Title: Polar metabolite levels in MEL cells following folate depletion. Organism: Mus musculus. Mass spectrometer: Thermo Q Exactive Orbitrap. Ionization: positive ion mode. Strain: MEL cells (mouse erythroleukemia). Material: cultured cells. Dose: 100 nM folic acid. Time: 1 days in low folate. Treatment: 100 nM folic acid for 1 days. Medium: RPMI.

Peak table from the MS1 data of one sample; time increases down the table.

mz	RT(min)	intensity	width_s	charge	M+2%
393.082	9.58	1.2e5	17	-	-
450.105	9.58	1.1e5	9	-	-
285.031	9.58	1.1e5	9	-	-
204.087	9.58	1.0e5	9	-	-
460.132	9.58	9.2e4	5	-	-
285.069	9.58	8.8e4	11	-	-
456.208	9.58	8.5e4	9	-	-
463.202	9.58	7.5e4	5	-	-
395.140	9.58	6.6e4	5	-	-
267.097	9.58	6.0e4	7	-	-
507.035	9.58	5.7e4	5	-	-
263.087	9.60	2.6e5	9	-	-
468.046	9.60	1.7e5	14	2	-
364.055	9.62	8.0e5	12	2	-
376.039	9.62	4.5e5	19	2	-
266.087	9.62	3.9e5	12	-	-
430.064	9.62	2.8e5	14	-	-
288.092	9.62	2.5e5	7	-	-
176.977	9.62	1.9e5	9	-	-
464.054	9.62	1.7e5	6	-	-
384.079	9.62	1.7e5	6	-	-
97.028	9.62	1.5e5	14	-	-
360.150	9.62	1.5e5	16	-	-
368.049	9.62	1.4e5	10	-	-
292.972	9.62	1.2e5	14	-	-
491.190	9.62	9.3e4	7	-	-
266.122	9.62	6.4e4	7	-	-
391.193	9.64	6.5e4	9	-	-
308.120	9.66	8.2e5	7	-	-
307.943	9.66	7.1e5	14	-	-
76.020	9.66	5.6e5	14	-	-
482.107	9.66	3.9e5	9	-	-
668.141	9.66	3.5e5	9	-	-
326.108	9.66	3.4e5	11	-	-
250.093	9.66	3.1e5	11	-	-
245.059	9.66	2.9e5	9	-	-
583.161	9.66	2.5e5	9	-	-
406.115	9.66	2.5e5	27	-	-
546.203	9.66	2.4e5	14	-	-
128.107	9.66	1.7e5	14	-	-
